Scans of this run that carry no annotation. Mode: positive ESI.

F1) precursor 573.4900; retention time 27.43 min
peak 135.0794 64
peak 147.1763 71
peak 163.1432 62
peak 173.2097 67
peak 237.1723 98
peak 239.2288 108
peak 243.2049 248
peak 245.2202 65
peak 261.2708 214
peak 263.2172 100
peak 299.3148 114
peak 311.2820 154
peak 313.2783 999
peak 317.2644 925
peak 319.2036 213
peak 333.2661 68
peak 337.2853 314
peak 339.2392 83
peak 481.4803 83
peak 499.4521 178
peak 517.4710 163
peak 555.4576 89

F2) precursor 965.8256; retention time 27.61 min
peak 311.3101 29
peak 561.5825 49
peak 563.3820 53
peak 575.5659 44
peak 587.5626 32
peak 601.6308 101
peak 643.7091 76
peak 644.6422 111
peak 655.5038 53
peak 656.6430 102
peak 657.5846 30
peak 664.6807 48
peak 691.7922 53
peak 878.7128 32
peak 880.8885 42
peak 904.8180 128
peak 905.7969 245
peak 907.0604 77
peak 946.8969 108
peak 947.8953 421
peak 948.8565 187
peak 965.8336 999

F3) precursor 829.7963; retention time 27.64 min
peak 523.5878 431
peak 524.5246 70
peak 570.6216 999
peak 571.4073 193
peak 812.8701 60

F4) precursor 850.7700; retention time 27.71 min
peak 549.5837 344
peak 550.5641 999
peak 551.5324 989
peak 552.5503 34
peak 553.5594 22
peak 575.5858 157
peak 576.5605 579
peak 577.5565 750
peak 578.5462 370
peak 579.5328 457
peak 603.5538 36
peak 604.5826 188
peak 605.5744 226
peak 832.9684 35
peak 833.8306 419

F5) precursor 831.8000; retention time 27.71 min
peak 523.5559 116
peak 524.5591 357
peak 525.5487 327
peak 549.5396 58
peak 570.6824 231
peak 571.6604 816
peak 572.6094 999
peak 575.5435 110
peak 577.6910 33
peak 603.6673 36
peak 813.8745 39
peak 814.8829 133

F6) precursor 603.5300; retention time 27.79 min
peak 135.1466 21
peak 149.1656 23
peak 163.1987 17
peak 245.2950 17
peak 246.2824 14
peak 247.2849 35
peak 263.2827 43
peak 264.2567 37
peak 265.2820 168
peak 266.2735 36
peak 319.2878 70
peak 320.2973 80
peak 321.2841 45
peak 339.3099 51
peak 340.3393 25
peak 510.5264 16
peak 528.5524 48
peak 529.6124 32
peak 546.5303 49
peak 547.5266 19
peak 584.5348 15
peak 603.5297 999

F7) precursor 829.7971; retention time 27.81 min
peak 95.0853 66
peak 109.1011 48
peak 111.1169 20
peak 123.1167 37
peak 135.1166 22
peak 225.2213 110
peak 272.2963 78
peak 299.2581 21
peak 523.4722 455
peak 570.5469 999

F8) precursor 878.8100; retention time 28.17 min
peak 577.6532 391
peak 578.5607 999
peak 579.4650 631
peak 603.6493 188
peak 604.5747 565
peak 605.4998 398
peak 860.8669 106
peak 861.8057 189

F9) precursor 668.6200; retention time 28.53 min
peak 283.3092 99
peak 311.3772 140
peak 369.3536 297
peak 370.3633 999
peak 371.3531 558
peak 650.6298 115
peak 651.6589 73

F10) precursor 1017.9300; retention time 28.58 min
peak 243.2034 29
peak 259.2169 24
peak 287.2504 26
peak 369.3489 999
peak 370.0094 31
peak 493.4824 94
peak 565.5333 84
peak 647.6159 271
peak 649.6215 629
peak 661.6490 33
peak 729.6566 45
peak 737.7900 47
peak 1017.9374 104

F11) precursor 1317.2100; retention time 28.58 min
peak 289.2061 246
peak 296.1144 202
peak 504.2952 190
peak 543.3815 444
peak 578.7053 247
peak 617.3579 143
peak 656.7367 142
peak 696.8757 358
peak 725.2933 166
peak 739.5529 152
peak 762.5192 360
peak 1003.1353 226
peak 1157.0690 148
peak 1160.2266 189
peak 1180.6461 161
peak 1185.4757 252
peak 1230.3425 160
peak 1264.2172 194
peak 1267.9368 529
peak 1268.9442 188
peak 1270.8453 254
peak 1299.8290 999

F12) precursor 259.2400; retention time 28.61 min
peak 93.1293 44
peak 95.0943 180
peak 107.1093 85
peak 109.0936 169
peak 119.1480 183
peak 121.0788 117
peak 133.0881 417
peak 135.0990 164
peak 147.1334 811
peak 149.1360 299
peak 150.1206 28
peak 161.1356 365
peak 162.1765 56
peak 163.1597 283
peak 175.1923 410
peak 177.1559 223
peak 179.2083 27
peak 189.1857 486
peak 202.1902 40
peak 203.1977 999
peak 231.1843 158
peak 259.2418 697

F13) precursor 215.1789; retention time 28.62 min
peak 93.1133 30
peak 105.0646 295
peak 107.1193 174
peak 109.0989 64
peak 121.0709 455
peak 131.0431 152
peak 133.1090 737
peak 135.1455 215
peak 145.1028 473
peak 147.0833 153
peak 149.1583 29
peak 159.1229 999
peak 173.1115 579
peak 187.1934 794

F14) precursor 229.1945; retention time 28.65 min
peak 105.1228 74
peak 119.0910 402
peak 121.0788 407
peak 123.1288 32
peak 133.0830 610
peak 135.0801 538
peak 145.1127 236
peak 147.0977 999
peak 149.1123 173
peak 159.0988 680
peak 161.1189 77
peak 163.1974 25
peak 173.1652 879
peak 185.1496 24
peak 187.1656 562
peak 201.1578 685

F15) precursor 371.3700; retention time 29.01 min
peak 109.1279 450
peak 123.1652 453
peak 135.1328 820
peak 149.1407 999
peak 151.1960 510
peak 161.1906 377
peak 163.1818 789
peak 165.1793 510
peak 177.1799 627
peak 189.2022 648
peak 203.2343 639
peak 205.2365 536
peak 219.2335 422
peak 231.2349 476
peak 244.2583 623
peak 245.2566 646
peak 247.2485 434
peak 259.2530 833
peak 261.2919 813
peak 275.3080 512
peak 288.3431 468
peak 353.2308 394

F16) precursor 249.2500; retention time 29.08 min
peak 118.1364 280
peak 132.1346 999
peak 231.1074 100

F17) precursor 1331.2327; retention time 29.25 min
peak 673.8376 879
peak 680.7104 546
peak 874.7945 211
peak 947.0495 129
peak 1046.0343 130
peak 1099.1343 196
peak 1140.8971 187
peak 1143.7485 202
peak 1175.0603 137
peak 1201.1515 294
peak 1215.1991 198
peak 1245.8917 162
peak 1257.1925 155
peak 1271.6115 595
peak 1273.3329 131
peak 1284.4052 146
peak 1285.5720 548
peak 1286.8815 240
peak 1291.8394 138
peak 1312.6609 999
peak 1313.5254 920
peak 1314.2803 240

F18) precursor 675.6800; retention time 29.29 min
peak 305.2397 745
peak 306.2350 999
peak 307.2293 358
peak 369.4113 36
peak 370.3061 32
peak 371.3849 33
peak 657.6365 29

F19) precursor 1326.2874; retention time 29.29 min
peak 479.1426 495
peak 673.6800 714
peak 674.9321 989
peak 675.7744 999
peak 719.7335 237
peak 745.8589 312
peak 761.9096 294
peak 800.9866 230
peak 899.8716 344
peak 929.8778 770
peak 1007.8893 575
peak 1032.7078 422
peak 1095.1448 290
peak 1131.6375 317
peak 1153.0322 639
peak 1234.8743 680
peak 1245.6855 352
peak 1253.0674 675
peak 1267.2354 242
peak 1269.2935 399
peak 1285.1356 903
peak 1309.8018 361

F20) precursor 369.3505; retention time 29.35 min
peak 135.0986 381
peak 147.1476 332
peak 149.1293 253
peak 161.1348 504
peak 163.1745 164
peak 175.1585 316
peak 189.1697 381
peak 203.1961 420
peak 205.2304 215
peak 215.2536 281
peak 217.1769 155
peak 219.2044 226
peak 229.2217 258
peak 233.2483 499
peak 243.2408 755
peak 247.3004 190
peak 257.2366 482
peak 259.2357 412
peak 273.2336 350
peak 287.2640 400
peak 313.3002 147
peak 369.3551 999

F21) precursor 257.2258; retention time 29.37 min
peak 95.1153 144
peak 105.1215 20
peak 107.0867 57
peak 109.1499 121
peak 119.1356 45
peak 121.1243 228
peak 123.1523 57
peak 135.0779 519
peak 147.0977 551
peak 149.1392 403
peak 159.0824 31
peak 161.1221 880
peak 163.1808 114
peak 173.2022 80
peak 175.1567 999
peak 187.1218 218
peak 189.1653 46
peak 201.1740 553
peak 215.1426 148
peak 229.2665 126

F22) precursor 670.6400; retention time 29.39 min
peak 285.3207 90
peak 295.2240 84
peak 303.2528 572
peak 311.3894 120
peak 369.4190 290
peak 409.3168 87
peak 411.4254 108
peak 425.4099 99
peak 497.4369 76
peak 499.4588 88
peak 532.4764 127
peak 538.0710 84
peak 539.2464 79
peak 570.3734 88
peak 583.4258 117
peak 611.7075 151
peak 612.5716 203
peak 613.2355 150
peak 634.5994 109
peak 635.5287 184
peak 652.6952 999
peak 653.5950 653

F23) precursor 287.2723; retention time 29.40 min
peak 81.1169 97
peak 95.1126 169
peak 107.1246 114
peak 121.0992 238
peak 123.0724 105
peak 133.0645 125
peak 135.1240 518
peak 147.1197 238
peak 149.1812 210
peak 161.1698 564
peak 163.1614 126
peak 175.1331 999
peak 177.1684 254
peak 179.1909 120
peak 189.1474 507
peak 191.1964 411
peak 203.1806 570
peak 205.2170 297
peak 217.2447 491
peak 231.1903 590
peak 245.2206 130
peak 259.2561 127

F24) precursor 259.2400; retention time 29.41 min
peak 109.1349 179
peak 119.1614 131
peak 123.0818 97
peak 133.0932 370
peak 147.1154 802
peak 149.1164 236
peak 151.1471 90
peak 161.1508 326
peak 163.1821 300
peak 165.1790 104
peak 175.1809 386
peak 176.2113 29
peak 177.1576 211
peak 179.1843 40
peak 188.0263 22
peak 189.1876 455
peak 203.1712 999
peak 217.2137 193
peak 231.2706 148
peak 241.2594 23

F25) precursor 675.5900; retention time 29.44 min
peak 305.2619 999
peak 306.2191 760
peak 307.2170 77
peak 369.3543 26
peak 370.3626 47

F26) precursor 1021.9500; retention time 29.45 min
peak 369.3934 999
peak 370.3637 894
peak 371.4212 293
peak 650.7103 210
peak 651.6965 373
peak 652.7242 516
peak 653.6880 555
peak 663.6575 167
peak 664.7285 390
peak 690.7524 169
peak 691.7197 201
peak 698.8167 155
peak 699.8572 160
peak 705.7847 144
peak 719.8156 151
peak 732.7172 208
peak 733.7415 271
peak 738.8207 450
peak 739.7693 450
peak 744.8538 144
peak 759.8485 138
peak 1004.1185 273

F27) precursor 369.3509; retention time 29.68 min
peak 135.1326 348
peak 147.1324 266
peak 149.1267 248
peak 161.1271 470
peak 163.1493 117
peak 175.1556 295
peak 189.1828 318
peak 203.1603 355
peak 205.2188 155
peak 215.1781 213
peak 217.1814 144
peak 219.1877 201
peak 229.2564 221
peak 233.2122 356
peak 243.2020 624
peak 247.2148 141
peak 257.2302 397
peak 259.2202 331
peak 273.2644 272
peak 287.2632 398
peak 313.2805 122
peak 369.3545 999

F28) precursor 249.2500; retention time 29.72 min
peak 118.1240 307
peak 132.1000 999
peak 189.1096 21
peak 203.2264 23
peak 231.1280 102

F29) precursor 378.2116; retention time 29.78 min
peak 95.0970 480
peak 97.0644 990
peak 99.0428 865
peak 104.9022 682
peak 214.8803 427
peak 227.7755 505
peak 258.8607 567
peak 289.2489 589
peak 302.2625 491
peak 318.2086 999
peak 360.1266 552
peak 360.1949 628
peak 360.2509 775
peak 360.2867 699

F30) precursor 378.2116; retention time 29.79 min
peak 99.1260 190
peak 101.0808 129
peak 111.0659 128
peak 115.1449 113
peak 141.1536 83
peak 195.2054 129
peak 248.2523 85
peak 290.2245 103
peak 293.1396 75
peak 317.3454 93
peak 318.1818 305
peak 319.2034 346
peak 320.1549 160
peak 332.2426 108
peak 333.3828 87
peak 334.2585 166
peak 336.2796 102
peak 337.1011 67
peak 342.3533 117
peak 343.2643 141
peak 360.2657 999
peak 361.2091 478

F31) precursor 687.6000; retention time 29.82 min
peak 253.0726 79
peak 305.2413 476
peak 319.2497 999
peak 325.1690 68
peak 367.1912 85
peak 369.3330 94
peak 383.2508 90
peak 441.1337 112
peak 499.3165 91
peak 513.3271 76
peak 524.4508 70
peak 555.3657 75
peak 557.3006 305
peak 599.4277 149
peak 603.2057 68
peak 613.4775 118
peak 627.3973 366
peak 628.3354 92
peak 629.4117 168
peak 643.3480 86
peak 669.5635 386
peak 670.5389 387

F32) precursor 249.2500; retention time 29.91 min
peak 118.1348 272
peak 132.1517 999
peak 189.1712 21
peak 203.2536 25
peak 207.1423 22
peak 231.1573 102

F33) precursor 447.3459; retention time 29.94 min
peak 85.0324 297
peak 86.0660 97
peak 99.0763 268
peak 141.1006 946
peak 142.1596 529
peak 148.9963 70
peak 150.0938 34
peak 288.3209 66
peak 289.1766 656
peak 290.1261 999
peak 307.1395 193
peak 308.1701 337
peak 318.1501 40
peak 362.9855 69
peak 388.2338 91
peak 389.1291 66
peak 390.0795 83
peak 403.2326 57
peak 412.1622 52
peak 413.2206 65
peak 430.3041 241
peak 431.2711 252

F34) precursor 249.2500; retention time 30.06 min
peak 118.0961 280
peak 132.1040 999
peak 203.1845 26
peak 231.1144 120

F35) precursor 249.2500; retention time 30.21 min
peak 118.1239 276
peak 132.0775 999
peak 189.1397 28
peak 231.1531 105

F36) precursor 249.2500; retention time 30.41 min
peak 118.1357 289
peak 132.1282 999
peak 189.1438 28
peak 203.1187 28
peak 231.1180 128

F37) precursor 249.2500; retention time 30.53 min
peak 118.1225 272
peak 132.1327 999
peak 189.1159 22
peak 203.2148 21
peak 207.1339 22
peak 231.1328 103

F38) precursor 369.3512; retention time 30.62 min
peak 135.0664 559
peak 147.0833 473
peak 149.1122 396
peak 161.1290 726
peak 175.1561 408
peak 179.2260 255
peak 189.1553 500
peak 203.1695 567
peak 215.1859 403
peak 217.1757 260
peak 219.2016 353
peak 229.1846 329
peak 233.2076 665
peak 243.2165 999
peak 247.2477 294
peak 257.1890 604
peak 259.2635 661
peak 273.2122 417
peak 287.1822 766
peak 309.1044 392
peak 327.1172 304
peak 351.1682 605

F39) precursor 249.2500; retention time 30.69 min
peak 118.0963 274
peak 132.1391 999
peak 187.2281 21
peak 189.2209 24
peak 207.1339 23
peak 231.1419 114

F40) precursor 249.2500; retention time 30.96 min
peak 118.1069 309
peak 132.1004 999
peak 189.0941 23
peak 203.1115 20
peak 231.1734 117

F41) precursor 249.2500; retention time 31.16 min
peak 118.1362 274
peak 132.1286 999
peak 203.2453 26
peak 205.2005 22
peak 231.1939 104

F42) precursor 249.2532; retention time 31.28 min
peak 118.1365 282
peak 132.1319 999
peak 189.1551 24
peak 191.1921 22
peak 203.1859 21
peak 207.1996 21
peak 231.1703 102

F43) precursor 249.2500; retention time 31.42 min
peak 118.1562 290
peak 132.1549 999
peak 203.1967 27
peak 231.1485 122

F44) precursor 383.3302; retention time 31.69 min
peak 123.0603 106
peak 137.1444 86
peak 157.1434 86
peak 163.1884 81
peak 239.1747 120
peak 247.2469 113
peak 251.1460 87
peak 253.0856 181
peak 269.1243 65
peak 281.1470 92
peak 295.1078 179
peak 301.2058 132
peak 309.1914 93
peak 323.2154 329
peak 324.3087 61
peak 325.1458 181
peak 327.0819 362
peak 337.2102 86
peak 339.2099 66
peak 341.2646 88
peak 365.2641 999
peak 366.2397 86

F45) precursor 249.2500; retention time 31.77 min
peak 118.1475 306
peak 132.1270 999
peak 203.1525 22
peak 207.0867 25
peak 231.1634 108

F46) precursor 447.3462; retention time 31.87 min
peak 85.0856 310
peak 86.1172 87
peak 99.0919 265
peak 141.0855 882
peak 142.1320 469
peak 149.0381 73
peak 288.0208 40
peak 289.1682 672
peak 290.1459 999
peak 307.1662 166
peak 308.1602 264
peak 318.2640 40
peak 363.0759 42
peak 388.1603 77
peak 390.1922 51
peak 404.3073 42
peak 412.3219 49
peak 413.2517 49
peak 429.4557 42
peak 430.3466 213
peak 431.2064 248
peak 439.8323 44

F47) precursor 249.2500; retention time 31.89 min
peak 118.1070 271
peak 132.1157 999
peak 189.0800 23
peak 203.2191 23
peak 207.1891 21
peak 231.1803 105

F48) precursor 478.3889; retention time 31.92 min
peak 321.0563 53
peak 347.2263 56
peak 349.2816 49
peak 365.3008 50
peak 379.3109 52
peak 391.3034 115
peak 393.0221 103
peak 397.2337 58
peak 405.2595 68
peak 415.2657 65
peak 418.3122 173
peak 419.1827 217
peak 420.2820 133
peak 421.3126 138
peak 433.3118 75
peak 434.2219 64
peak 442.3322 92
peak 443.2392 172
peak 459.5140 114
peak 460.3562 445
peak 461.3518 643
peak 478.3829 999

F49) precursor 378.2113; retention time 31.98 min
peak 95.0857 390
peak 99.0439 999
peak 100.9382 341
peak 108.9779 395
peak 121.0636 281
peak 123.0804 592
peak 144.0539 302
peak 155.1066 336
peak 179.9244 364
peak 290.2507 451
peak 317.1482 551
peak 318.2074 439
peak 319.1650 461
peak 351.1526 326
peak 360.2429 681
peak 360.2833 649

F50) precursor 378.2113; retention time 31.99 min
peak 97.0523 113
peak 99.0694 126
peak 101.0659 110
peak 111.1130 108
peak 113.0835 99
peak 115.1264 123
peak 141.0825 91
peak 157.1608 105
peak 248.1825 132
peak 293.0891 86
peak 315.1165 102
peak 318.1591 403
peak 319.1956 338
peak 320.1757 141
peak 332.2685 98
peak 335.3493 86
peak 336.2453 112
peak 342.1281 177
peak 343.2473 168
peak 359.4185 110
peak 360.2621 999
peak 361.2770 407

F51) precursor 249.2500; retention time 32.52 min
peak 118.1285 274
peak 132.1002 999
peak 231.1434 105

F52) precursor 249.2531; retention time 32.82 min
peak 118.0688 292
peak 132.1124 999
peak 189.1580 26
peak 203.1729 24
peak 231.1389 102

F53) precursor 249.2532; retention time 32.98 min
peak 118.1317 296
peak 132.1347 999
peak 189.2399 30
peak 231.1516 103

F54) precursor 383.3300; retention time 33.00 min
peak 123.0572 10
peak 137.0527 8
peak 157.1633 8
peak 163.1156 8
peak 193.1654 7
peak 209.1817 9
peak 223.0992 8
peak 247.2779 7
peak 251.2134 9
peak 253.0706 21
peak 281.2213 7
peak 295.1414 20
peak 301.1716 13
peak 309.1906 12
peak 323.1651 41
peak 325.1960 18
peak 327.0934 44
peak 337.1989 11
peak 347.1587 10
peak 365.2750 104
peak 366.2840 8
peak 383.3265 999

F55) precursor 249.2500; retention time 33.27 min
peak 118.0927 277
peak 132.1292 999
peak 189.1048 28
peak 203.2047 20
peak 207.1930 26
peak 231.1466 104

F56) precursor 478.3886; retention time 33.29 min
peak 349.2828 42
peak 365.0349 52
peak 377.2477 43
peak 391.2570 62
peak 393.2436 81
peak 415.1796 57
peak 417.4024 81
peak 418.2822 139
peak 419.1885 190
peak 420.3257 144
peak 421.2607 109
peak 432.4518 35
peak 433.4816 76
peak 434.3019 69
peak 435.2713 63
peak 436.4522 47
peak 437.2614 40
peak 442.3710 43
peak 443.2012 91
peak 460.2403 434
peak 461.3339 518
peak 478.3852 999

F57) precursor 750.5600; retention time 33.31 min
peak 120.0132 362
peak 158.9423 444
peak 189.1778 410
peak 206.1897 444
peak 222.2775 416
peak 269.2452 474
peak 283.2658 500
peak 289.1388 393
peak 303.3112 380
peak 324.0362 401
peak 382.4001 417
peak 387.1800 457
peak 401.2668 386
peak 451.9699 522
peak 524.4595 487
peak 537.1957 534
peak 646.8695 384
peak 673.6942 562
peak 689.3510 473
peak 689.5259 473
peak 690.5124 375
peak 732.7609 999

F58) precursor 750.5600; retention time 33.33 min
peak 452.7081 106
peak 466.3741 142
peak 477.4993 108
peak 493.4346 122
peak 565.6807 112
peak 604.6115 114
peak 620.3068 164
peak 626.6281 131
peak 661.4086 116
peak 662.5430 124
peak 665.2744 467
peak 668.2632 127
peak 676.5448 112
peak 687.2916 136
peak 689.7962 153
peak 690.4730 582
peak 692.3453 403
peak 715.4151 207
peak 723.7440 120
peak 731.8599 273
peak 732.6390 999
peak 733.4805 591

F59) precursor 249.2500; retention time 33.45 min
peak 118.1263 298
peak 132.1092 999
peak 231.1184 119

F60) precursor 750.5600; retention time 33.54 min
peak 127.8952 391
peak 234.0993 379
peak 283.2611 779
peak 361.1336 541
peak 592.3264 414
peak 623.3664 462
peak 635.3907 414
peak 732.7610 999

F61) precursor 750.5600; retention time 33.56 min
peak 479.4862 116
peak 592.3837 112
peak 619.4527 99
peak 620.5144 129
peak 626.5688 115
peak 636.3278 105
peak 661.5432 93
peak 662.4411 118
peak 665.1356 283
peak 666.1328 111
peak 676.2837 145
peak 687.3658 147
peak 689.5915 198
peak 690.4633 459
peak 691.7438 132
peak 692.5316 165
peak 706.2600 142
peak 714.3633 166
peak 715.4537 152
peak 731.6365 154
peak 732.6404 999
peak 733.5510 283

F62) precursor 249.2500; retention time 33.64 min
peak 118.1108 267
peak 132.1265 999
peak 191.2182 21
peak 203.1232 21
peak 231.1475 101

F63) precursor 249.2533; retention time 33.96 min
peak 118.1350 260
peak 132.1569 999
peak 203.1764 25
peak 207.0869 23
peak 231.1668 111

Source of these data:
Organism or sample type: Homo sapiens
Mass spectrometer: LTQ Velos ETD
Material: blood plasma
Method: LC-MS/MS lipidomics, positive mode
Dataset: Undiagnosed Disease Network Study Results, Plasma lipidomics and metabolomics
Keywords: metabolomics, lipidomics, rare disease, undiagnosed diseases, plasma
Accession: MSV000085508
